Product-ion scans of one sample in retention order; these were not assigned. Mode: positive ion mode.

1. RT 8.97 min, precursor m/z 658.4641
Main peaks (20-100%)	655.4408; 655.9407; 656.4449
Other peaks (0-20%)	115.0761; 117.0927; 305.1548; 311.1883; 311.2957; 312.3060; 369.2277; 387.2380; 445.2804; 503.3255; 632.4346; 632.9306; 656.9445

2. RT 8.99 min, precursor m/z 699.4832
Main peaks (20-100%)	699.4844
Other peaks (0-20%)	81.0319; 99.0822; 115.0749; 117.0926; 133.0890; 157.1053; 157.1216; 175.1337; 184.0753; 186.1255; 233.1778; 255.1606; 291.2171; 311.2948; 312.2993; 313.2003; 331.2116; 337.1102; 371.2439; 389.2561; 390.2533; 447.2957; 448.3002; 505.3384; 506.3389; 563.3851; 564.3852; 621.4219; 622.4230; 679.4692; 697.4517; 697.5171

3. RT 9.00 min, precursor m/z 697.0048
Main peaks (20-100%)	81.0334; 99.0824; 115.0759; 117.0920; 157.1063; 175.1344; 186.1257; 233.1763; 313.2014; 331.2097; 371.2441; 389.2534; 447.2979; 505.3389; 563.3842; 621.4243; 679.4720
Other peaks (0-20%)	87.0459; 108.0873; 244.1707; 255.1581; 291.2207; 311.2987; 390.2558; 429.2831; 448.2983; 487.3275; 506.3405; 564.3827; 622.4312; 680.4735

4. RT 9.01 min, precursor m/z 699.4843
Main peaks (20-100%)	699.4839
Other peaks (0-20%)	81.0317; 99.0813; 117.0922; 157.1055; 175.1351; 184.0745; 186.1268; 233.1783; 313.2025; 331.2110; 371.2430; 389.2535; 390.2564; 447.2952; 448.2991; 503.3222; 505.3383; 506.3437; 563.3841; 564.3864; 621.4260; 622.4262; 679.4667; 680.4714; 697.4802

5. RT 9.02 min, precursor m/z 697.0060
Main peaks (20-100%)	99.0809; 115.0766; 117.0915; 157.1044; 157.1225; 175.1346; 186.1257; 233.1779; 291.2186; 313.2035; 331.2112; 389.2531; 447.2965; 505.3414; 506.3443; 563.3812; 621.4210; 679.4656
Other peaks (0-20%)	87.0452; 108.0873; 215.1518; 255.1595; 371.2412; 390.2575; 448.3015; 503.3217; 561.3698; 564.3857; 603.4092; 622.4227; 680.4675; 695.4759

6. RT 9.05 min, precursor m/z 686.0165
Main peaks (20-100%)	99.0816; 115.0760; 117.0920; 157.1236; 175.1350; 186.1263; 233.1765; 313.2002; 331.2117; 389.2552; 447.2985; 505.3397; 563.3834; 621.4257; 679.4678
Other peaks (0-20%)	81.0327; 87.0447; 108.0875; 137.1085; 157.1063; 255.1576; 291.2196; 371.2422; 387.2389; 390.2599; 429.2875; 445.2814; 448.3047; 487.3319; 503.3247; 506.3432; 545.3730; 561.3665; 564.3833; 622.4255; 677.4547

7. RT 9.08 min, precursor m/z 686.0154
Main peaks (20-100%)	115.0762; 117.0921; 157.1236; 175.1343; 186.1255; 233.1765; 313.2033; 331.2124; 387.2379; 389.2557; 445.2799; 447.2967; 503.3266; 505.3390; 506.3411; 563.3818; 621.4214; 679.4649
Other peaks (0-20%)	87.0449; 99.0814; 137.1068; 255.1563; 291.2165; 311.1839; 329.1990; 371.2430; 390.2584; 429.2881; 448.3037; 561.3657; 564.3835; 603.4205; 619.4100; 622.4230; 677.4474; 680.4737

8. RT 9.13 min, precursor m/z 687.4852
Main peaks (20-100%)	115.0762; 117.0923; 311.1843; 387.2409; 445.2799; 503.3240; 684.4617; 684.9593; 685.4621
Other peaks (0-20%)	99.0811; 116.0779; 156.0965; 157.1238; 173.1175; 175.1358; 185.1211; 231.1616; 233.1771; 253.1443; 289.2025; 329.1952; 331.2138; 369.2329; 389.2477; 446.2768; 447.2922; 485.3117; 505.3361; 561.3658; 563.3783; 619.4037; 621.4236; 677.4461; 679.4626; 685.9620; 687.4924

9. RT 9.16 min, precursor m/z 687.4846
Main peaks (20-100%)	115.0768; 684.4602; 684.9611; 685.4611
Other peaks (0-20%)	97.0648; 117.0928; 156.0969; 173.1178; 175.1355; 185.1180; 311.1858; 329.1968; 369.2266; 387.2375; 445.2794; 503.3232; 561.3639; 661.4523; 661.9625; 684.8645; 685.9631

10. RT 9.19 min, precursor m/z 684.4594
Main peaks (20-100%)	684.4599
Other peaks (0-20%)	87.0447; 115.0775; 117.0922; 157.1236; 175.1354; 200.1239; 203.1306; 229.1414; 261.1727; 295.0102; 337.1105; 338.1129; 339.1140; 365.1387; 366.1420; 367.1451; 368.1484; 387.2361; 389.2546; 417.2466; 445.2785; 447.2976; 475.2878; 505.3356; 563.3831; 621.4252; 661.4574; 661.9591; 662.4581; 679.4655; 680.4683; 680.9483; 681.4506; 681.9459; 682.4551

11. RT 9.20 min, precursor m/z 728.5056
Main peaks (20-100%)	728.5056
Other peaks (0-20%)	81.0319; 99.0811; 115.0762; 117.0918; 157.1044; 157.1241; 175.1347; 186.1262; 215.1492; 233.1765; 244.1653; 255.1611; 313.2027; 331.2122; 371.2434; 389.2540; 390.2599; 429.2850; 447.2970; 448.3008; 503.3214; 505.3383; 506.3407; 563.3815; 564.3840; 621.4273; 622.4301; 679.4672; 680.4708; 724.9744; 725.4962; 725.8384; 725.9809; 726.1752; 726.5112

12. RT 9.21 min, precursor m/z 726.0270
Main peaks (20-100%)	117.0918; 157.1058; 157.1218; 175.1337; 186.1261; 233.1756; 313.1992; 331.2125; 389.2529; 447.2972; 505.3382; 563.3817; 621.4240; 679.4656; 723.3971; 724.4068; 724.4719
Other peaks (0-20%)	81.0322; 87.0443; 99.0813; 115.0758; 215.1475; 255.1595; 291.2191; 371.2440; 390.2573; 429.2858; 448.3003; 506.3434; 564.3862; 622.4269; 680.4707

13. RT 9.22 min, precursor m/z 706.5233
Main peaks (20-100%)	108.0873; 115.0758; 117.0917; 157.1238; 175.1348; 184.0746; 233.1767; 365.1398; 366.1394; 702.9626; 703.4643
Other peaks (0-20%)	59.0520; 87.0451; 99.0814; 101.0979; 137.1084; 166.1296; 176.1388; 291.2192; 337.1058; 367.1414; 367.2689; 651.3397; 703.5406; 703.9645; 704.4629; 704.5366

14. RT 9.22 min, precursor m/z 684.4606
Main peaks (20-100%)	684.4614
Other peaks (0-20%)	87.0451; 115.0760; 117.0923; 157.1043; 157.1237; 200.1245; 203.1307; 233.1755; 255.1631; 295.0124; 331.2137; 337.1063; 338.1119; 339.1167; 341.1957; 365.1420; 366.1436; 367.1457; 389.2558; 417.2522; 447.2969; 475.2896; 505.3432; 563.3809; 591.3759; 621.4290; 661.4543; 661.9584; 662.4658; 679.4687; 680.4741; 680.9509; 681.4503; 681.9514; 682.9537

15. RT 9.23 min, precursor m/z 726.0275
Main peaks (20-100%)	99.0813; 117.0917; 157.1048; 157.1219; 175.1348; 186.1253; 233.1763; 313.2010; 331.2123; 371.2441; 389.2539; 447.2969; 448.3015; 505.3396; 506.3458; 563.3824; 564.3837; 621.4225; 622.4312; 679.4641; 723.3993; 724.4747
Other peaks (0-20%)	81.0318; 87.0458; 115.0762; 215.1461; 291.2220; 390.2593; 445.2821; 503.3249; 561.3625; 680.4675; 724.4108

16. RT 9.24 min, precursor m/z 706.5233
Main peaks (20-100%)	87.0454; 108.0864; 115.0768; 117.0921; 157.1242; 175.1344; 365.1388
Other peaks (0-20%)	79.0672; 97.0656; 99.0815; 101.0977; 137.1078; 159.1393; 166.1280; 173.1186; 176.1373; 184.0739; 233.1760; 309.2310; 337.1086; 365.0789; 366.1429; 367.2758; 425.3124; 702.9599; 703.4666; 703.5307; 703.9672; 704.5328

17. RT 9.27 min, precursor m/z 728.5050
Main peaks (20-100%)	728.5045
Other peaks (0-20%)	99.0814; 115.0758; 117.0921; 157.1058; 175.1346; 186.1262; 215.1475; 233.1755; 313.2011; 331.2131; 337.1073; 371.2441; 389.2538; 390.2577; 445.2765; 447.2976; 448.3023; 505.3401; 506.3413; 561.3672; 563.3823; 564.3840; 621.4244; 622.4272; 679.4656; 680.4705; 724.9734; 725.5044; 725.8386; 726.1721; 726.5054

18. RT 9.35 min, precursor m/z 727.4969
Main peaks (20-100%)	725.5031; 725.8420; 727.4971
Other peaks (0-20%)	99.0816; 115.0758; 117.0916; 156.0935; 157.1219; 175.1349; 185.1199; 186.1256; 289.2046; 311.1909; 337.1026; 361.2762; 371.2448; 387.2385; 389.2563; 390.2547; 409.2697; 438.7955; 445.2768; 447.2970; 448.3013; 467.3146; 503.3195; 505.3391; 561.3634; 563.3804; 570.4843; 621.4220; 677.4485; 679.4673; 724.4022; 724.4821; 725.4152

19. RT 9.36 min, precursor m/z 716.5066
Main peaks (20-100%)	713.4805; 713.9832; 714.4841
Other peaks (0-20%)	115.0765; 117.0916; 175.1352; 387.2365; 447.2946; 690.4799; 714.9894

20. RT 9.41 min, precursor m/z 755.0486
Main peaks (20-100%)	99.0809; 117.0917; 157.1050; 157.1212; 175.1348; 186.1260; 233.1766; 291.2187; 313.2019; 331.2117; 389.2539; 447.2961; 448.3037; 505.3372; 506.3406; 563.3809; 564.3825; 621.4222; 679.4665; 680.4702; 737.5089
Other peaks (0-20%)	81.0324; 115.0763; 184.0751; 215.1455; 244.1691; 255.1597; 273.1881; 371.2459; 390.2598; 429.2870; 487.3246; 561.3698; 622.4249; 738.5132; 753.4977

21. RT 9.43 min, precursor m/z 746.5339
Main peaks (20-100%)	99.0815; 115.0759; 117.0917; 157.1065; 157.1225; 175.1345; 184.0746; 186.1260; 233.1762; 313.2016; 331.2130; 389.2541; 447.2972; 448.3012; 505.3386; 563.3810; 564.3859; 621.4253; 679.4641; 737.5088
Other peaks (0-20%)	87.0451; 108.0867; 215.1492; 255.1577; 291.2197; 371.2411; 387.2387; 390.2573; 429.2849; 445.2802; 506.3419; 619.4048; 622.4279; 677.4527; 680.4678; 738.5131

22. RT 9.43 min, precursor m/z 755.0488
Main peaks (20-100%)	115.0761; 117.0918; 157.1055; 157.1226; 175.1336; 186.1252; 215.1487; 233.1771; 313.2017; 331.2108; 371.2437; 389.2545; 390.2566; 447.2957; 448.3002; 505.3379; 506.3406; 563.3815; 564.3848; 621.4252; 622.4282; 679.4657; 680.4659; 737.5098
Other peaks (0-20%)	99.0813; 108.0884; 244.1677; 255.1603; 291.2193; 387.2383; 429.2813; 445.2773; 503.3217; 561.3658; 677.4494; 738.5115

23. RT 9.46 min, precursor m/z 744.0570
Main peaks (20-100%)	99.0809; 115.0759; 117.0920; 157.1052; 157.1237; 175.1341; 184.0756; 186.1260; 233.1764; 313.2012; 331.2123; 389.2538; 447.2963; 448.2993; 503.3233; 505.3384; 563.3804; 621.4238; 679.4655; 737.5095
Other peaks (0-20%)	81.0325; 87.0452; 108.0868; 255.1577; 291.2179; 371.2429; 387.2379; 390.2563; 445.2812; 506.3397; 561.3682; 564.3873; 619.4061; 622.4306; 677.4489; 680.4650

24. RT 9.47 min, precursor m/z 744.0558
Main peaks (20-100%)	99.0810; 115.0761; 117.0920; 157.1057; 157.1234; 175.1342; 184.0753; 233.1775; 313.2010; 331.2121; 387.2368; 389.2538; 445.2795; 447.2974; 503.3233; 505.3380; 563.3806; 621.4221; 679.4628; 737.5028; 742.5021
Other peaks (0-20%)	81.0317; 87.0449; 186.1260; 255.1582; 291.2188; 371.2422; 448.2991; 506.3418; 561.3630; 564.3793; 619.4025; 622.4246; 677.4508; 680.4697; 738.5132

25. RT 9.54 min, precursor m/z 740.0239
Main peaks (20-100%)	87.0451; 99.0810; 115.0767; 117.0913; 157.1255; 175.1337; 184.0752; 200.1243; 203.1279; 233.1795; 261.1723; 341.2008; 447.2989; 475.2878; 533.3340; 563.3837; 621.4188; 679.4615; 719.5048; 719.9988; 736.4982; 737.5115; 738.5048
Other peaks (0-20%)	186.1270; 229.1468; 387.2351; 389.2495; 417.2484; 445.2795; 448.2955; 503.3178; 505.3418; 506.3479; 591.3758; 649.4114; 680.4691

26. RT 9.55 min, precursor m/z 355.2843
Main peaks (20-100%)	355.2845
Other peaks (0-20%)	115.9661

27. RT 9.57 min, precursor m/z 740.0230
Main peaks (20-100%)	87.0454; 99.0800; 115.0765; 117.0930; 157.1244; 175.1344; 184.0751; 186.1277; 200.1225; 203.1292; 233.1769; 261.1714; 359.2051; 417.2478; 447.2963; 475.2892; 505.3395; 563.3810; 621.4201; 679.4664; 719.5024; 719.9984; 737.5051; 738.5087
Other peaks (0-20%)	81.0326; 206.1430; 229.1440; 313.2025; 319.2152; 337.1060; 341.1962; 389.2500; 533.3403; 591.3792; 649.4172; 736.4938

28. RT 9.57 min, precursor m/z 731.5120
Main peaks (20-100%)	87.0457; 115.0761; 117.0915; 157.1240; 175.1349; 203.1289; 341.1947; 417.2487; 475.2885; 533.3313; 728.5054
Other peaks (0-20%)	81.0323; 88.0508; 99.0814; 101.0966; 108.0876; 133.0859; 233.1776; 261.1703; 337.1118; 359.2088; 399.2404; 418.2506; 447.2922; 476.2889; 503.3210; 505.3413; 531.3148; 534.3401; 573.3650; 591.3678; 631.4041; 679.4723; 707.4602; 727.9496; 729.4857

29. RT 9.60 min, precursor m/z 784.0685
Main peaks (20-100%)	99.0818; 115.0766; 117.0920; 157.1048; 157.1223; 175.1342; 184.0742; 186.1243; 215.1477; 233.1764; 291.2204; 313.2031; 331.2113; 389.2540; 447.2965; 448.3013; 505.3382; 506.3422; 563.3815; 564.3865; 621.4223; 622.4263; 679.4650; 680.4684; 737.5059; 738.5082
Other peaks (0-20%)	87.0460; 206.1415; 244.1687; 371.2438; 390.2574; 429.2911; 503.3243; 561.3617; 619.4063; 677.4457

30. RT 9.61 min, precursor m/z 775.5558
Main peaks (20-100%)	99.0814; 115.0766; 117.0914; 157.1063; 157.1219; 175.1337; 186.1261; 233.1760; 313.2000; 331.2119; 389.2535; 447.2957; 448.2997; 505.3372; 506.3407; 563.3809; 564.3845; 621.4220; 622.4245; 679.4667; 737.5093
Other peaks (0-20%)	81.0324; 87.0444; 108.0869; 184.0751; 215.1469; 291.2177; 371.2416; 387.2412; 390.2570; 445.2814; 503.3216; 561.3673; 619.4080; 680.4675; 738.5096

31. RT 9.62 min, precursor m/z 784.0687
Main peaks (20-100%)	99.0809; 117.0921; 157.1054; 157.1224; 175.1337; 184.0746; 186.1255; 215.1476; 233.1774; 313.2003; 331.2122; 371.2439; 389.2530; 447.2947; 448.2977; 505.3375; 506.3401; 563.3788; 564.3837; 621.4217; 622.4283; 679.4619; 680.4703; 737.5057; 738.5114
Other peaks (0-20%)	81.0325; 115.0758; 244.1685; 273.1892; 291.2176; 390.2578; 487.3253; 503.3245; 561.3665; 619.4092; 677.4459

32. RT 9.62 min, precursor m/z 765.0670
Main peaks (20-100%)	87.0453; 99.0810; 108.0865; 115.0760; 117.0918; 137.1079; 157.1234; 175.1340; 233.1765
Other peaks (0-20%)	79.0668; 81.0722; 88.0495; 97.0648; 101.0968; 118.0947; 158.1275; 159.1383; 166.1288; 176.1365; 184.0751; 204.1546; 215.1678; 231.1615; 234.1819; 251.1846; 291.2179; 292.2210; 309.2256; 337.1061; 349.2619; 367.2740; 425.3130; 426.3179; 483.3575; 762.5112; 763.5095

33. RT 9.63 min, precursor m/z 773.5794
Main peaks (20-100%)	99.0810; 115.0765; 117.0919; 157.1048; 157.1229; 175.1337; 186.1258; 233.1763; 331.2103; 371.2437; 389.2538; 447.2963; 448.2998; 505.3391; 506.3397; 563.3797; 564.3855; 621.4222; 622.4292; 679.4645; 680.4681; 737.5057
Other peaks (0-20%)	87.0449; 108.0863; 184.0751; 215.1467; 291.2198; 313.2004; 387.2389; 390.2582; 429.2853; 445.2818; 503.3194; 561.3647; 619.4063; 738.5117

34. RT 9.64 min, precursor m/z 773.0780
Main peaks (20-100%)	99.0808; 115.0765; 117.0920; 157.1056; 157.1231; 175.1342; 186.1253; 233.1766; 313.2017; 331.2123; 389.2545; 447.2963; 505.3387; 563.3801; 564.3823; 621.4244; 679.4648; 737.5071
Other peaks (0-20%)	81.0324; 87.0454; 108.0867; 184.0750; 291.2183; 371.2430; 387.2384; 390.2572; 445.2822; 448.3022; 503.3220; 506.3421; 561.3640; 619.4075; 622.4238; 680.4675; 738.5090; 771.5176

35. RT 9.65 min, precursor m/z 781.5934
Main peaks (20-100%)	99.0816; 115.0766; 117.0918; 157.1052; 157.1232; 175.1343; 186.1258; 215.1478; 233.1771; 313.2001; 331.2123; 389.2538; 447.2965; 448.2994; 505.3380; 506.3409; 563.3793; 564.3823; 621.4240; 622.4250; 679.4657; 680.4688; 737.5070
Other peaks (0-20%)	81.0312; 87.0457; 108.0865; 244.1654; 255.1576; 291.2181; 371.2451; 387.2374; 445.2802; 503.3213; 561.3650; 619.4051; 738.5153

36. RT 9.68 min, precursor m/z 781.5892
Main peaks (20-100%)	99.0817; 115.0764; 117.0916; 157.1052; 157.1210; 175.1344; 186.1262; 233.1765; 313.2003; 331.2113; 389.2547; 445.2811; 447.2963; 448.2991; 503.3238; 505.3392; 506.3409; 561.3651; 563.3824; 564.3865; 621.4224; 622.4271; 679.4656; 680.4685; 737.5087
Other peaks (0-20%)	81.0319; 87.0450; 215.1457; 244.1678; 291.2208; 371.2458; 387.2386; 390.2570; 619.4083; 677.4501; 738.5084

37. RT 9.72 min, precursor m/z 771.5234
Main peaks (20-100%)	771.5239
Other peaks (0-20%)	81.0318; 87.0455; 99.0818; 115.0761; 117.0914; 157.1063; 157.1242; 173.1182; 175.1335; 184.0733; 186.1246; 233.1754; 311.1861; 313.2023; 331.2125; 387.2389; 389.2553; 445.2789; 447.2951; 475.2946; 503.3229; 505.3354; 506.3401; 561.3652; 563.3794; 619.4061; 621.4219; 622.4273; 677.4497; 679.4627; 680.4631; 735.4923; 737.5127; 738.5110; 748.5238

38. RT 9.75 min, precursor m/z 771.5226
Main peaks (20-100%)	771.5221
Other peaks (0-20%)	81.0318; 87.0446; 99.0820; 115.0759; 117.0918; 157.1059; 157.1228; 175.1359; 184.0752; 186.1255; 200.1226; 233.1761; 313.1999; 331.2140; 387.2405; 389.2511; 417.2509; 445.2792; 447.2972; 475.2920; 503.3206; 505.3386; 506.3412; 533.3318; 561.3667; 563.3781; 591.3735; 619.4061; 621.4209; 679.4647; 680.4744; 737.5071; 738.5128; 748.5246; 749.0205

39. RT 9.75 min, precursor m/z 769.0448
Main peaks (20-100%)	87.0451; 99.0812; 101.0981; 115.0758; 117.0915; 157.1227; 175.1345; 200.1217; 203.1287; 233.1744; 258.1638; 261.1687; 337.1071; 359.2042; 417.2501; 447.3007; 475.2916; 505.3323; 533.3322; 563.3864; 621.4246; 679.4647; 680.4680; 737.5153; 748.5236; 749.0287; 765.5112
Other peaks (0-20%)	184.0741; 229.1453; 389.2532; 399.2384; 476.2945; 591.3707; 619.4034; 649.4178; 766.5115

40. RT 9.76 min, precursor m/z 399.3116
Main peaks (20-100%)	399.3105
Other peaks (0-20%)	115.9650; 116.9725; 117.9592; 149.9874; 163.0801; 396.4597

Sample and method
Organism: Homo sapiens
MS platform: maXis
Preparation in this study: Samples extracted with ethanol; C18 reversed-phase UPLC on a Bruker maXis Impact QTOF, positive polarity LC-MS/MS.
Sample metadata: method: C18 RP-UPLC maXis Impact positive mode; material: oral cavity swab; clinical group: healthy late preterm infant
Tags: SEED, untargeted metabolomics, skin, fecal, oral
